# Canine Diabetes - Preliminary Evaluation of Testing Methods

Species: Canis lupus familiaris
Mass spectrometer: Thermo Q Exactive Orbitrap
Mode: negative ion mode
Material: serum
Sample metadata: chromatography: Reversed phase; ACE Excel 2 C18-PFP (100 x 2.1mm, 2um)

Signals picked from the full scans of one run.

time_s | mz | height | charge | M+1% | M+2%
833 | 99.9254 | 2.6e5 | - | - | -
833 | 231.9315 | 4.4e5 | - | - | -
833 | 187.9418 | 1.2e5 | - | - | -
833 | 313.2384 | 8.0e4 | 1 | 23 | -
834 | 165.0407 | 4.5e5 | - | - | -
834 | 116.9634 | 8.5e4 | - | - | -
834 | 299.9189 | 5.9e4 | - | - | -
834 | 116.8941 | 9.0e4 | - | - | -
835 | 554.3458 | 7.0e4 | 1 | 30 | -
835 | 319.2276 | 2.6e5 | 1 | 22 | -
837 | 92.0250 | 2.5e5 | - | - | -
837 | 118.9233 | 6.1e4 | - | - | -
837 | 552.3669 | 6.6e4 | 1 | 37 | -
837 | 232.9321 | 6.1e4 | - | - | -
839 | 96.9693 | 9.0e4 | - | - | -
841 | 99.9254 | 2.7e5 | - | - | -
841 | 291.1600 | 6.9e4 | - | - | -
841 | 118.9233 | 6.7e4 | - | - | -
841 | 116.9636 | 9.2e4 | - | - | -
843 | 116.8957 | 1.1e5 | - | - | -
845 | 554.3460 | 2.7e5 | 1 | 28 | -
845 | 104.9287 | 1.0e5 | - | - | -
845 | 112.9987 | 1.1e5 | - | - | -
846 | 262.9113 | 7.4e4 | - | - | -
847 | 196.9215 | 6.0e4 | - | - | -
847 | 247.1700 | 8.3e4 | 1 | 24 | -
847 | 299.2590 | 1.1e5 | 1 | 20 | -
848 | 92.0250 | 2.2e5 | - | - | -
848 | 116.8950 | 1.1e5 | - | - | -
848 | 92.0250 | 2.6e5 | - | - | -
849 | 116.9616 | 1.1e5 | - | - | -
849 | 361.2052 | 1.6e5 | 1 | 23 | -
849 | 120.9965 | 9.5e4 | - | - | -
850 | 118.9233 | 7.2e4 | - | - | -
851 | 89.0240 | 1.2e5 | - | - | -
851 | 116.8953 | 1.2e5 | - | - | -
851 | 271.2277 | 6.9e4 | 1 | 15 | -
852 | 116.9623 | 1.2e5 | 1 | 13 | -
853 | 92.0250 | 2.8e5 | - | - | -
855 | 299.2590 | 2.6e5 | 1 | 20 | -
856 | 92.0250 | 2.5e5 | - | - | -
856 | 90.9331 | 9.8e4 | - | - | -
856 | 326.1873 | 7.0e4 | - | - | -
857 | 480.3093 | 1.2e5 | 1 | 32 | -
858 | 116.9608 | 1.2e5 | - | - | -
859 | 293.1788 | 1.7e5 | - | - | -
859 | 325.1841 | 3.1e5 | - | - | -
860 | 747.5656 | 2.3e5 | 1 | 48 | 14
860 | 257.8581 | 6.6e4 | - | - | -
860 | 299.2590 | 3.8e5 | 1 | 19 | -
861 | 99.9254 | 3.0e5 | - | - | -
861 | 745.5505 | 1.3e5 | - | - | -
861 | 117.0601 | 8.3e4 | - | - | -
861 | 116.7952 | 7.7e4 | - | - | -
863 | 116.9621 | 1.3e5 | - | - | -
863 | 746.5541 | 6.4e4 | - | - | -
864 | 98.9389 | 2.1e5 | - | - | -
865 | 510.1263 | 6.1e4 | - | - | -
865 | 116.8944 | 1.3e5 | - | - | -
866 | 118.9233 | 6.2e4 | - | - | -
867 | 636.3491 | 8.9e4 | 1 | 32 | -
867 | 640.2920 | 1.3e5 | 1 | 46 | -
867 | 558.3332 | 6.4e4 | 1 | 30 | 38
869 | 116.8962 | 1.2e5 | - | - | -
869 | 580.2347 | 8.4e4 | 1 | 43 | 12
870 | 102.9329 | 1.8e5 | - | - | -
871 | 92.0250 | 3.2e5 | - | - | -
873 | 118.9233 | 8.9e4 | - | - | -
873 | 99.9254 | 3.1e5 | - | - | -
873 | 90.0094 | 6.8e4 | - | - | -
876 | 116.8966 | 1.2e5 | - | - | -
876 | 116.7955 | 7.6e4 | - | - | -
877 | 116.9634 | 1.1e5 | - | - | -
877 | 134.0724 | 6.2e4 | - | - | -
878 | 708.2801 | 1.2e5 | 1 | 62 | -
878 | 716.2923 | 8.9e4 | - | - | -
878 | 508.3335 | 1.1e5 | - | - | -
878 | 558.3331 | 4.4e5 | 1 | 29 | -
878 | 112.9986 | 1.0e5 | - | - | -
879 | 636.3492 | 5.2e5 | 1 | 32 | 9
879 | 704.3354 | 7.6e4 | 1 | 37 | -
879 | 626.3212 | 6.9e4 | - | - | -
879 | 560.3307 | 1.3e5 | 1 | 31 | -
879 | 508.3370 | 1.1e5 | - | - | -
879 | 740.2179 | 7.0e4 | - | - | -
880 | 117.0604 | 6.8e4 | - | - | -
880 | 99.9254 | 2.8e5 | - | - | -
880 | 538.1271 | 7.6e4 | - | - | -
881 | 89.0240 | 8.9e4 | - | - | -
882 | 90.0094 | 1.5e5 | - | - | -
883 | 99.9254 | 3.0e5 | - | - | -
883 | 299.2590 | 1.2e5 | 1 | 21 | -
885 | 91.0297 | 1.5e5 | - | - | -
885 | 116.9616 | 1.5e5 | 1 | 6 | -
886 | 117.0601 | 6.7e4 | - | - | -
886 | 116.7954 | 6.2e4 | - | - | -
888 | 155.8656 | 1.2e5 | - | - | -
889 | 239.0594 | 4.8e5 | - | - | -
889 | 240.0594 | 8.0e4 | - | - | -
889 | 507.1218 | 6.1e4 | 1 | 37 | -
889 | 165.0407 | 1.1e5 | - | - | -
890 | 99.9254 | 3.4e5 | - | - | -
890 | 98.9389 | 2.2e5 | - | - | -
890 | 199.8508 | 1.5e5 | - | - | -
890 | 345.1857 | 8.7e4 | 1 | 29 | -
890 | 339.1995 | 1.1e5 | - | - | -
891 | 118.9233 | 9.4e4 | - | - | -
891 | 104.0251 | 9.9e4 | - | - | -
891 | 95.0248 | 8.2e4 | - | - | -
891 | 175.0624 | 7.9e4 | - | - | -
891 | 80.0249 | 7.0e4 | - | - | -
891 | 82.0294 | 6.5e4 | - | - | -
893 | 99.9254 | 3.2e5 | - | - | -
893 | 98.9389 | 2.2e5 | - | - | -
894 | 92.0250 | 4.8e5 | 1 | 5 | -
894 | 90.0094 | 1.8e5 | - | - | -
894 | 150.0671 | 9.5e4 | - | - | -
894 | 140.0467 | 7.1e4 | - | - | -
894 | 153.8685 | 1.8e5 | - | - | -
895 | 111.0198 | 6.1e4 | - | - | -
895 | 112.9987 | 9.1e4 | - | - | -
896 | 509.1240 | 1.6e5 | - | - | -
896 | 118.9233 | 8.4e4 | - | - | -
896 | 99.9254 | 3.2e5 | - | - | -
896 | 116.7952 | 6.6e4 | - | - | -
897 | 117.0602 | 8.6e4 | - | - | -
897 | 297.2432 | 6.8e4 | 1 | 15 | -
898 | 116.9600 | 1.1e5 | - | - | -
901 | 90.0093 | 1.4e5 | - | - | -
901 | 214.8592 | 1.4e5 | - | - | -
901 | 116.8932 | 1.1e5 | - | - | -
902 | 99.9254 | 3.0e5 | - | - | -
902 | 118.9233 | 7.9e4 | - | - | -
904 | 121.0520 | 1.8e5 | - | - | -
904 | 90.0093 | 1.2e5 | - | - | -
904 | 159.0675 | 1.1e5 | - | - | -
904 | 80.0249 | 6.4e4 | - | - | -
904 | 205.9661 | 2.0e5 | - | - | -
904 | 121.0406 | 6.0e4 | - | - | -
904 | 297.2431 | 7.9e4 | 1 | 14 | -
905 | 98.9389 | 2.1e5 | - | - | -
905 | 271.2277 | 1.5e5 | 1 | 21 | -
905 | 99.9254 | 3.1e5 | - | - | -
908 | 269.2120 | 7.5e4 | 1 | 25 | -
909 | 510.1262 | 6.3e4 | - | - | -
909 | 118.9233 | 1.0e5 | - | - | -
909 | 112.9986 | 9.0e4 | - | - | -
909 | 99.9254 | 3.2e5 | - | - | -
910 | 855.5946 | 1.7e5 | - | - | -
910 | 117.0606 | 8.4e4 | - | - | -
910 | 116.7950 | 5.9e4 | - | - | -
911 | 116.7982 | 6.9e4 | - | - | -
911 | 98.9389 | 2.1e5 | - | - | -
912 | 99.9253 | 3.3e5 | - | - | -
912 | 120.0203 | 6.5e4 | - | - | -
912 | 184.0628 | 6.1e4 | - | - | -
912 | 99.9253 | 3.3e5 | - | - | -
913 | 903.5241 | 9.4e4 | - | - | -
914 | 99.9253 | 3.3e5 | - | - | -
914 | 117.0601 | 6.7e4 | - | - | -
914 | 805.5792 | 6.0e4 | - | - | -
915 | 832.6037 | 3.6e5 | - | - | -
916 | 804.5756 | 1.1e5 | - | - | -
916 | 117.0602 | 7.5e4 | - | - | -
916 | 831.5950 | 5.3e5 | - | - | -
917 | 99.9254 | 3.1e5 | - | - | -
918 | 134.0724 | 8.3e4 | - | - | -
919 | 112.9986 | 9.7e4 | - | - | -
919 | 874.5603 | 2.0e5 | - | - | -
919 | 902.5218 | 1.5e5 | - | - | -
920 | 116.9632 | 1.4e5 | - | - | -
920 | 117.0598 | 8.5e4 | - | - | -
920 | 116.7954 | 8.4e4 | - | - | -
920 | 117.0620 | 7.1e4 | - | - | -
922 | 118.9233 | 1.2e5 | - | - | -
922 | 99.9253 | 3.2e5 | - | - | -
924 | 90.0093 | 1.8e5 | - | - | -
924 | 108.0202 | 1.3e5 | - | - | -
924 | 107.0250 | 1.3e5 | - | - | -
924 | 80.0249 | 6.2e4 | - | - | -
925 | 112.9986 | 7.3e4 | - | - | -
925 | 882.6218 | 7.1e4 | - | - | -
925 | 854.5913 | 3.2e5 | - | - | -
925 | 875.5641 | 1.2e5 | - | - | -
926 | 220.1466 | 8.0e4 | - | - | -
926 | 175.0624 | 7.5e4 | - | - | -
927 | 99.9253 | 3.1e5 | - | - | -
927 | 118.9233 | 1.2e5 | - | - | -
927 | 112.9986 | 8.8e4 | - | - | -
927 | 277.2170 | 2.1e5 | 1 | 17 | -
927 | 425.1477 | 1.1e5 | 1 | 26 | 50
928 | 92.0066 | 2.0e5 | - | - | -
928 | 377.1423 | 1.3e5 | 1 | 30 | -
929 | 856.6048 | 1.6e5 | - | - | -
930 | 90.0094 | 1.5e5 | - | - | -
930 | 898.5788 | 8.0e4 | - | - | -
930 | 553.1312 | 8.0e4 | - | - | -
931 | 98.9389 | 2.3e5 | - | - | -
933 | 110.0359 | 3.7e5 | - | - | -
933 | 119.0248 | 7.6e4 | - | - | -
933 | 99.9253 | 3.2e5 | - | - | -
933 | 286.8409 | 8.2e4 | - | - | -
934 | 99.9253 | 3.2e5 | - | - | -
934 | 117.0604 | 6.7e4 | - | - | -
935 | 130.0410 | 5.0e5 | 1 | 8 | 10
935 | 122.0360 | 3.9e5 | - | - | -
935 | 132.0566 | 3.0e5 | 1 | 8 | 7
935 | 117.0203 | 2.9e5 | - | - | -
935 | 134.0359 | 2.8e5 | - | - | -
935 | 133.0519 | 2.7e5 | 1 | 7 | 13
935 | 118.0409 | 2.7e5 | - | - | -
935 | 148.0516 | 2.1e5 | - | - | -
935 | 143.0363 | 1.8e5 | - | - | -
935 | 186.0784 | 1.5e5 | - | - | -
935 | 159.0674 | 1.4e5 | - | - | -
935 | 149.0466 | 1.4e5 | - | - | -
935 | 172.0627 | 1.4e5 | - | - | -
935 | 175.0623 | 1.3e5 | - | - | -
935 | 147.0674 | 1.2e5 | - | - | -
935 | 138.0671 | 1.1e5 | - | - | -
935 | 158.0470 | 1.1e5 | - | - | -
935 | 150.0671 | 1.0e5 | - | - | -
935 | 120.0203 | 1.0e5 | - | - | -
935 | 141.0207 | 9.1e4 | - | - | -
935 | 155.0363 | 8.4e4 | - | - | -
935 | 125.0357 | 8.2e4 | - | - | -
935 | 198.0782 | 7.7e4 | - | - | -
935 | 164.0465 | 7.6e4 | - | - | -
935 | 191.0573 | 7.3e4 | - | - | -
935 | 184.0629 | 7.2e4 | - | - | -
935 | 147.0309 | 7.1e4 | - | - | -
935 | 140.0467 | 7.1e4 | - | - | -
935 | 144.0566 | 6.7e4 | - | - | -
935 | 202.0732 | 6.7e4 | - | - | -
935 | 173.0466 | 6.7e4 | - | - | -
935 | 160.0515 | 6.5e4 | - | - | -
935 | 170.0470 | 6.4e4 | - | - | -
935 | 146.0360 | 6.3e4 | - | - | -
935 | 188.0576 | 6.2e4 | - | - | -
935 | 169.0518 | 6.0e4 | - | - | -
935 | 132.0205 | 5.9e4 | - | - | -
937 | 98.9389 | 2.3e5 | - | - | -
937 | 828.5677 | 8.8e4 | - | - | -
937 | 120.0566 | 3.4e5 | - | - | -
937 | 136.0515 | 2.7e5 | - | - | -
937 | 157.0518 | 2.3e5 | 1 | 7 | -
937 | 171.0675 | 1.5e5 | - | - | -
937 | 104.0252 | 1.4e5 | - | - | -
937 | 142.0408 | 8.9e4 | - | - | -
937 | 134.0724 | 8.7e4 | - | - | -
937 | 155.0363 | 8.3e4 | - | - | -
937 | 184.0628 | 7.7e4 | - | - | -
937 | 198.0783 | 7.4e4 | - | - | -
937 | 160.0628 | 6.6e4 | - | - | -
937 | 189.0781 | 6.3e4 | - | - | -
937 | 113.0355 | 6.1e4 | - | - | -
937 | 146.0360 | 5.9e4 | - | - | -
937 | 90.0093 | 1.3e5 | - | - | -
937 | 186.0783 | 1.2e5 | - | - | -
938 | 118.9232 | 7.4e4 | - | - | -
938 | 91.0297 | 1.6e5 | - | - | -
939 | 220.8489 | 1.4e5 | - | - | -
940 | 240.0596 | 8.7e4 | - | - | -
940 | 581.1401 | 8.3e4 | 1 | 58 | -
940 | 239.0594 | 5.1e5 | - | - | -
940 | 313.0783 | 2.5e5 | 1 | 24 | 14
941 | 112.9985 | 8.6e4 | - | - | -
942 | 898.4895 | 6.9e4 | - | - | -
942 | 217.8537 | 2.8e5 | - | - | -
943 | 174.8635 | 1.2e5 | - | - | -
944 | 904.5324 | 6.9e4 | - | - | -
944 | 327.2328 | 1.7e5 | 1 | 28 | -
945 | 107.0250 | 1.3e5 | - | - | -
945 | 117.0606 | 6.0e4 | - | - | -
945 | 198.0783 | 5.9e4 | - | - | -
945 | 90.0093 | 1.9e5 | - | - | -
945 | 104.0251 | 1.1e5 | - | - | -
946 | 256.8461 | 4.5e5 | - | - | -
947 | 375.1318 | 8.5e4 | 1 | 15 | 41
947 | 328.9036 | 7.6e4 | - | - | -
947 | 118.9233 | 8.9e4 | - | - | -
947 | 327.1265 | 7.2e4 | - | - | -
949 | 99.9254 | 3.3e5 | - | - | -
950 | 116.9642 | 1.1e5 | - | - | -
951 | 107.0441 | 3.9e5 | - | - | -
951 | 122.0360 | 3.4e5 | 1 | 5 | -
951 | 120.0566 | 3.4e5 | - | - | -
951 | 99.9253 | 3.2e5 | - | - | -
951 | 132.0566 | 2.8e5 | 1 | 8 | -
951 | 134.0359 | 2.2e5 | - | - | -
951 | 123.0564 | 1.2e5 | - | - | -
951 | 186.0783 | 1.2e5 | - | - | -
951 | 134.0724 | 8.9e4 | - | - | -
951 | 142.0409 | 8.4e4 | 1 | 11 | -
951 | 177.0781 | 6.2e4 | - | - | -
951 | 121.0405 | 6.2e4 | - | - | -
951 | 140.0466 | 6.0e4 | - | - | -
952 | 90.0093 | 2.1e5 | - | - | -
952 | 147.0674 | 1.1e5 | - | - | -
952 | 112.9986 | 8.2e4 | - | - | -
952 | 80.0249 | 7.3e4 | - | - | -
952 | 155.0363 | 5.9e4 | - | - | -
954 | 826.5603 | 4.6e5 | - | - | -
955 | 99.9253 | 3.3e5 | - | - | -
955 | 353.1423 | 3.0e5 | 1 | 29 | 7
955 | 401.1476 | 2.5e5 | 1 | 23 | 36
955 | 118.9235 | 2.6e5 | - | - | -
955 | 253.2171 | 2.2e5 | 1 | 19 | -
956 | 120.0203 | 7.4e4 | - | - | -
956 | 469.1352 | 5.9e4 | - | - | -
957 | 134.0725 | 7.7e4 | - | - | -
957 | 130.0410 | 4.7e5 | 1 | 9 | 7
957 | 136.0515 | 2.7e5 | 1 | 8 | -
957 | 163.0625 | 2.5e5 | - | - | -
957 | 157.0518 | 2.2e5 | - | - | -
957 | 118.0409 | 2.0e5 | - | - | -
957 | 117.0204 | 1.9e5 | - | - | -
957 | 148.0516 | 1.7e5 | - | - | -
957 | 159.0675 | 1.3e5 | - | - | -
957 | 171.0675 | 1.3e5 | - | - | -
957 | 104.0252 | 1.1e5 | - | - | -
957 | 186.0784 | 1.0e5 | - | - | -
957 | 150.0671 | 1.0e5 | - | - | -
957 | 138.0672 | 9.5e4 | - | - | -
957 | 191.0572 | 7.1e4 | - | - | -
957 | 144.0567 | 6.4e4 | - | - | -
957 | 155.0364 | 6.3e4 | - | - | -
957 | 90.0093 | 1.8e5 | - | - | -
957 | 172.0628 | 1.0e5 | - | - | -
957 | 184.0627 | 7.4e4 | - | - | -
957 | 99.9253 | 2.9e5 | - | - | -
957 | 257.8453 | 1.0e5 | - | - | -
957 | 900.5837 | 5.9e4 | - | - | -
958 | 371.2201 | 1.2e5 | 1 | 23 | -
958 | 451.1640 | 8.3e4 | - | - | -
958 | 403.1591 | 9.7e4 | 1 | 40 | -
959 | 116.8967 | 1.3e5 | - | - | -
959 | 117.0601 | 7.4e4 | - | - | -
959 | 90.0093 | 1.8e5 | - | - | -
959 | 158.0471 | 7.3e4 | - | - | -
959 | 82.0294 | 7.1e4 | - | - | -
960 | 112.9987 | 8.2e4 | - | - | -
960 | 116.7951 | 7.2e4 | - | - | -
960 | 99.9254 | 3.1e5 | - | - | -
960 | 104.0252 | 1.3e5 | - | - | -
961 | 733.5498 | 7.1e4 | - | - | -
961 | 99.9253 | 3.0e5 | - | - | -
962 | 145.0518 | 4.4e5 | - | - | -
962 | 205.9662 | 1.7e5 | - | - | -
962 | 147.0674 | 9.6e4 | - | - | -
962 | 105.0455 | 7.9e4 | - | - | -
962 | 175.0624 | 7.8e4 | - | - | -
962 | 118.9233 | 8.2e4 | - | - | -
962 | 150.9164 | 6.5e4 | - | - | -
965 | 99.9254 | 3.1e5 | - | - | -
965 | 203.9390 | 6.1e4 | - | - | -
965 | 118.9233 | 8.2e4 | - | - | -
966 | 827.5638 | 2.4e5 | - | - | -
966 | 857.6080 | 7.7e4 | - | - | -
966 | 329.2488 | 1.1e5 | 1 | 33 | -
971 | 125.0358 | 8.1e4 | - | - | -
971 | 132.0567 | 2.6e5 | 1 | 9 | -
971 | 117.0204 | 2.0e5 | - | - | -
971 | 91.0297 | 1.5e5 | - | - | -
971 | 138.0672 | 8.6e4 | - | - | -
971 | 82.0294 | 7.4e4 | - | - | -
971 | 80.0249 | 6.8e4 | - | - | -
971 | 164.0466 | 6.4e4 | - | - | -
971 | 109.0406 | 5.1e5 | 1 | 7 | -
971 | 130.0410 | 4.4e5 | - | - | -
971 | 120.0566 | 3.1e5 | - | - | -
971 | 124.0516 | 2.6e5 | - | - | -
971 | 148.0517 | 1.6e5 | - | - | -
971 | 107.0250 | 1.4e5 | - | - | -
971 | 171.0675 | 1.3e5 | - | - | -
971 | 104.0252 | 1.3e5 | - | - | -
971 | 149.0466 | 1.2e5 | - | - | -
971 | 186.0784 | 1.1e5 | - | - | -
971 | 172.0629 | 9.3e4 | - | - | -
971 | 184.0627 | 6.8e4 | - | - | -
971 | 122.0360 | 3.0e5 | - | - | -
971 | 136.0515 | 2.4e5 | - | - | -
971 | 134.0360 | 2.2e5 | - | - | -
971 | 157.0518 | 2.1e5 | - | - | -
971 | 118.0409 | 1.8e5 | - | - | -
971 | 147.0675 | 1.0e5 | - | - | -
971 | 134.0724 | 8.4e4 | - | - | -
971 | 198.0784 | 6.7e4 | - | - | -
971 | 194.9734 | 6.0e4 | - | - | -
972 | 495.1511 | 6.7e4 | - | - | -
973 | 163.0625 | 2.9e5 | - | - | -
973 | 123.9020 | 2.2e5 | - | - | -
973 | 121.0520 | 2.1e5 | - | - | -
973 | 125.8999 | 1.3e5 | - | - | -
973 | 185.9159 | 1.0e5 | - | - | -
973 | 150.0671 | 9.5e4 | - | - | -
973 | 145.0518 | 5.1e5 | 1 | 11 | -
973 | 132.9003 | 2.5e5 | - | - | -
973 | 108.0202 | 1.7e5 | - | - | -
973 | 90.0093 | 1.7e5 | - | - | -
